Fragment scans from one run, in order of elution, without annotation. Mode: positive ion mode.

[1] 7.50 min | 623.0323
mass | RA
267.9416 | 4
269.9352 | 4
287.9480 | 4
289.9423 | 9
290.9267 | 4
291.9415 | 5
311.9475 | 4
329.9590 | 4
331.9544 | 11
333.9462 | 4
351.9583 | 9
353.9550 | 4
373.9633 | 4
393.9697 | 21
395.9664 | 5
413.9758 | 14
415.9713 | 15
455.9882 | 17
457.9841 | 8
475.9930 | 23
477.9888 | 41
478.9904 | 6
540.0054 | 98
541.0090 | 11
558.0161 | 32
559.0189 | 5
623.0314 | 100

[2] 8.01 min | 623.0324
mass | RA
289.9424 | 7
329.9572 | 4
331.9537 | 12
351.9597 | 8
353.9558 | 4
373.9622 | 4
393.9703 | 19
395.9644 | 4
413.9764 | 11
415.9734 | 12
455.9873 | 16
457.9829 | 7
475.9947 | 20
477.9901 | 36
478.9862 | 5
540.0060 | 100
541.0087 | 14
558.0183 | 30
559.0198 | 4
623.0320 | 96

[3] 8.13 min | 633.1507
mass | RA
223.0607 | 11
225.0613 | 9
247.0289 | 5
264.2649 | 17
285.0071 | 6
287.0067 | 7
287.9977 | 6
299.0790 | 5
300.0645 | 11
301.0607 | 18
355.0701 | 13
356.0663 | 5
357.0722 | 17
358.0639 | 10
359.0449 | 7
375.0775 | 10
633.1497 | 100

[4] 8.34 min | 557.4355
mass | RA
129.0677 | 5
131.0846 | 7
159.1438 | 6
221.2333 | 8
281.2678 | 11
282.2823 | 7
283.2797 | 9
293.2989 | 5
297.2837 | 7
311.9519 | 6
383.1736 | 7
554.5663 | 6
557.4379 | 100

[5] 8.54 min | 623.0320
mass | RA
269.9390 | 5
287.9501 | 4
289.9432 | 6
290.9286 | 3
291.9394 | 4
311.9476 | 4
329.9576 | 5
331.9539 | 9
351.9612 | 7
353.9562 | 5
373.9636 | 4
391.9763 | 4
393.9706 | 20
395.9670 | 5
413.9765 | 15
415.9743 | 13
455.9880 | 20
457.9836 | 7
475.9939 | 24
477.9895 | 40
478.9845 | 5
540.0063 | 100
541.0100 | 8
558.0175 | 32
559.0223 | 4
623.0329 | 93

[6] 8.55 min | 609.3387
mass | RA
131.9486 | 2
215.1057 | 2
255.2439 | 2
283.2660 | 2
328.9971 | 2
606.4333 | 2
607.4207 | 2
609.3395 | 100

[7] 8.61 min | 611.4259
mass | RA
137.1318 | 7
152.1098 | 5
183.2169 | 5
217.2031 | 5
222.9893 | 5
254.8222 | 6
270.2145 | 6
355.0744 | 6
355.2651 | 9
356.0899 | 5
360.3251 | 6
609.3344 | 100
611.4225 | 6

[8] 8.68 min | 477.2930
mass | RA
147.1166 | 5
161.1323 | 4
196.1753 | 4
213.1965 | 3
215.1288 | 3
253.0425 | 100
254.0477 | 22
255.0484 | 4
271.0548 | 7
297.0694 | 3
309.1025 | 44
310.1105 | 7
327.1147 | 8
362.0256 | 3
365.1711 | 21
366.1669 | 3

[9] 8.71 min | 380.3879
mass | RA
116.1096 | 4
199.9617 | 4
243.2920 | 3
261.1450 | 3
298.3087 | 100
299.3138 | 17
380.3862 | 21

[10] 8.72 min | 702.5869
mass | RA
97.1043 | 7
126.1004 | 6
174.1367 | 8
184.0726 | 100
249.1819 | 5
256.2650 | 45
257.2693 | 5
266.2845 | 13
267.2847 | 15
284.2948 | 85
285.0045 | 6
285.2940 | 7
302.3020 | 18
355.0697 | 6
357.0641 | 8
522.5223 | 78
523.5329 | 27
524.5172 | 7
540.5396 | 9
541.5346 | 13
685.4661 | 6

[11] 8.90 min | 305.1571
mass | RA
149.1308 | 5
287.2164 | 5
305.1587 | 100

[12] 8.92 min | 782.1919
mass | RA
95.0871 | 5
110.0714 | 5
135.1150 | 5
167.0550 | 21
184.0775 | 11
224.0643 | 7
225.0430 | 15
253.1066 | 5
281.0620 | 7
287.0103 | 10
299.0586 | 28
301.0521 | 10
355.0695 | 13
356.0708 | 18
357.0689 | 40
358.0660 | 18
359.0342 | 9
360.0308 | 7
361.0222 | 12
362.0212 | 8
365.1929 | 6
372.1044 | 7
373.1029 | 9
374.1042 | 8
376.0766 | 6
376.1093 | 6
380.0840 | 5
430.0925 | 6
431.0878 | 6
432.0847 | 6
782.1832 | 100

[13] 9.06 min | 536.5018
mass | RA
147.1174 | 7
179.1086 | 4
219.2072 | 4
252.2669 | 7
264.2705 | 23
281.2957 | 10
282.2769 | 100
283.2825 | 17
299.3040 | 17
357.3193 | 4
363.1691 | 4
426.7985 | 5

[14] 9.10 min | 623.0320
mass | RA
289.9432 | 5
329.9584 | 4
331.9541 | 11
351.9604 | 8
353.9550 | 5
393.9698 | 17
395.9651 | 4
413.9768 | 12
415.9732 | 13
455.9878 | 18
457.9859 | 5
475.9942 | 21
477.9893 | 36
478.9837 | 4
540.0059 | 97
541.0101 | 11
558.0186 | 32
559.0162 | 4
623.0318 | 100

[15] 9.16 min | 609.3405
mass | RA
233.1606 | 2
235.1353 | 2
282.2788 | 5
298.2910 | 3
307.3091 | 3
308.2917 | 3
309.2929 | 3
310.3141 | 3
325.3250 | 3
353.3156 | 2
607.3185 | 4
609.3388 | 100

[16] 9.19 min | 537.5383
mass | RA
107.9687 | 5
227.0664 | 9
241.1925 | 6
256.2569 | 7
259.2032 | 5
281.2976 | 17
282.2776 | 100
283.2800 | 20
284.2886 | 11
299.3065 | 18
300.3062 | 5
520.5223 | 5
535.2748 | 6

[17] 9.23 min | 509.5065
mass | RA
137.0574 | 4
142.9392 | 5
207.0947 | 5
226.2169 | 8
228.2349 | 4
253.2602 | 18
253.3024 | 4
254.2464 | 100
255.2541 | 24
271.2726 | 13
281.2977 | 12
282.2790 | 95
283.2860 | 20
287.1726 | 5
299.3054 | 5
310.3111 | 7
489.4432 | 5
507.2807 | 5
507.3311 | 6
507.4364 | 5
507.4685 | 5
509.5108 | 7

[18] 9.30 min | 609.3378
mass | RA
122.9906 | 3
133.1022 | 3
197.1402 | 3
270.9641 | 2
304.0218 | 3
307.3198 | 3
308.2904 | 3
309.3242 | 3
310.3110 | 16
311.3132 | 5
324.2905 | 10
327.3463 | 3
328.3394 | 3
333.1630 | 3
383.1415 | 3
439.2225 | 3
495.2541 | 4
535.2724 | 2
552.3430 | 3
607.3918 | 3
607.4276 | 3
609.3370 | 100

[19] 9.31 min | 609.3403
mass | RA
107.0887 | 3
124.0852 | 3
138.0527 | 3
255.2040 | 3
266.1680 | 3
307.1494 | 2
308.2917 | 4
309.3266 | 2
310.3105 | 18
311.3134 | 4
323.3083 | 7
324.2895 | 13
325.2936 | 3
327.3342 | 7
341.3197 | 8
440.2151 | 3
607.3235 | 4
607.4430 | 3
609.3397 | 100

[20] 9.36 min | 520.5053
mass | RA
121.1027 | 3
252.2707 | 10
264.2684 | 100
265.2743 | 31
282.2803 | 20
300.0603 | 4
518.3798 | 4

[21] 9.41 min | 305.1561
mass | RA
193.0192 | 9
203.1055 | 4
212.2399 | 10
213.2349 | 4
238.1022 | 4
244.0491 | 5
248.1446 | 4
303.1443 | 6
305.1562 | 100

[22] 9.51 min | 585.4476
mass | RA
131.0606 | 4
264.2690 | 5
310.3059 | 7
330.1993 | 5
333.1720 | 5
352.9451 | 4
558.0161 | 5
583.4903 | 11
585.4496 | 100

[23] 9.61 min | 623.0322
mass | RA
125.9914 | 3
248.9801 | 3
269.9387 | 4
274.9308 | 3
287.9449 | 4
289.9430 | 7
291.9369 | 4
329.9598 | 4
331.9523 | 10
333.9477 | 3
351.9596 | 7
353.9533 | 4
391.9739 | 3
393.9707 | 18
395.9700 | 3
413.9780 | 13
415.9697 | 12
455.9863 | 18
457.9847 | 5
475.9928 | 22
477.9901 | 38
478.9904 | 4
540.0048 | 89
541.0121 | 10
558.0162 | 28
623.0316 | 100

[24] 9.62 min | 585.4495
mass | RA
189.1155 | 5
270.2732 | 5
333.1869 | 5
369.1777 | 5
529.3962 | 9
558.0203 | 21
570.4883 | 5
583.3735 | 5
583.4635 | 6
585.4466 | 100

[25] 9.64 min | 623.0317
mass | RA
289.9446 | 5
331.9541 | 7
349.9674 | 4
351.9571 | 6
353.9558 | 5
373.9608 | 4
393.9702 | 18
395.9674 | 4
413.9753 | 13
415.9703 | 12
455.9881 | 19
475.9942 | 20
477.9892 | 33
478.9894 | 6
540.0056 | 86
541.0073 | 8
558.0164 | 31
559.0204 | 5
623.0312 | 100

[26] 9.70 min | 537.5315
mass | RA
102.0916 | 5
123.1156 | 6
256.2636 | 12
280.2646 | 17
281.2918 | 22
282.2797 | 100
283.2860 | 18
284.2902 | 8
285.3368 | 4
297.2832 | 6
299.3061 | 14
300.3118 | 7
310.3125 | 4
311.2852 | 4
311.3166 | 4
337.1270 | 4
497.2745 | 9
517.5010 | 6

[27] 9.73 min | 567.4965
mass | RA
197.0827 | 6
281.2925 | 14
282.2802 | 38
283.2868 | 12
284.2942 | 5
310.3093 | 40
311.3163 | 7
312.3075 | 7
327.3333 | 5
473.3097 | 5
565.3784 | 8
565.4730 | 8
565.6171 | 7
567.4940 | 100

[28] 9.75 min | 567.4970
mass | RA
195.1315 | 3
268.2976 | 3
281.2863 | 3
282.2779 | 27
309.3307 | 9
310.3089 | 24
311.3098 | 7
312.3130 | 3
327.3312 | 5
450.3688 | 3
565.4839 | 4
565.6036 | 3
567.4963 | 100

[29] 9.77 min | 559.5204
mass | RA
195.1252 | 21
201.0555 | 5
413.2703 | 6
447.1692 | 7
450.9874 | 5
557.3914 | 6
557.4373 | 7
559.5131 | 100

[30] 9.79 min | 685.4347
mass | RA
685.4346 | 100

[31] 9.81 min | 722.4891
mass | RA
439.2034 | 6
495.2654 | 32
496.2695 | 10
551.3277 | 36
552.3320 | 13
607.3896 | 28
608.3942 | 11
663.4525 | 15
664.4573 | 6
685.4349 | 100
686.4390 | 5

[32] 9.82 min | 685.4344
mass | RA
685.4343 | 100

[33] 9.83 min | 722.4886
mass | RA
439.2018 | 8
495.2652 | 38
496.2693 | 11
551.3280 | 39
552.3309 | 12
607.3904 | 27
608.3919 | 11
663.4522 | 13
664.4563 | 6
685.4351 | 100
686.4410 | 5

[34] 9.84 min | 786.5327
mass | RA
123.0909 | 9
124.0876 | 100
125.0829 | 27
127.0875 | 4
439.2102 | 7
495.2625 | 22
496.2654 | 10
551.3247 | 39
552.3307 | 9
607.3882 | 26
608.3958 | 15
609.4011 | 4
663.4545 | 14
664.4578 | 7

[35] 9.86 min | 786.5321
mass | RA
124.0861 | 100
125.0827 | 20
251.0260 | 6
391.1987 | 6
439.2013 | 12
495.2703 | 17
496.2646 | 8
551.3187 | 26
559.5148 | 23
560.5285 | 7
588.8962 | 6
607.3862 | 20
608.3934 | 8
663.4482 | 8

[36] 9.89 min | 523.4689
mass | RA
206.0940 | 2
337.1385 | 3
349.2054 | 2
355.2881 | 2
523.4688 | 100

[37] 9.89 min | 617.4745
mass | RA
123.0815 | 3
133.0816 | 4
145.1039 | 3
239.1542 | 4
331.9544 | 5
365.9741 | 3
393.9683 | 8
413.9805 | 8
415.9791 | 6
455.9880 | 6
475.9948 | 7
477.9742 | 3
478.0039 | 4
540.0059 | 17
558.0174 | 6
559.5167 | 100
560.5172 | 38
561.5331 | 8
614.5645 | 3
615.4774 | 5
615.5683 | 6

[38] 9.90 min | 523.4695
mass | RA
149.0441 | 3
171.0141 | 3
507.4138 | 4
521.2510 | 4
523.4704 | 100

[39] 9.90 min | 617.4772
mass | RA
239.1455 | 6
315.0311 | 3
351.9652 | 3
352.0209 | 4
354.9345 | 3
393.9695 | 9
415.9711 | 5
455.9864 | 4
475.9942 | 7
477.9833 | 4
540.0055 | 36
557.0186 | 3
558.0078 | 5
559.5137 | 100
560.5221 | 35
561.5178 | 9
614.5626 | 4
615.5262 | 3
615.5927 | 12

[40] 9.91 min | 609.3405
mass | RA
139.1138 | 4
167.0626 | 4
283.2276 | 3
283.2602 | 3
310.3073 | 5
344.9874 | 3
472.9472 | 3
609.3398 | 100

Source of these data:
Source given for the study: Chordata
Mass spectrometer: maXis
Health: no disease reported
Animal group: mammal
Material: feces (bile acid extract)
Extract: methanol (100%)
Method: C18 reverse phase, ESI positive, maXis Impact HD
Title: TEST Bile Acids
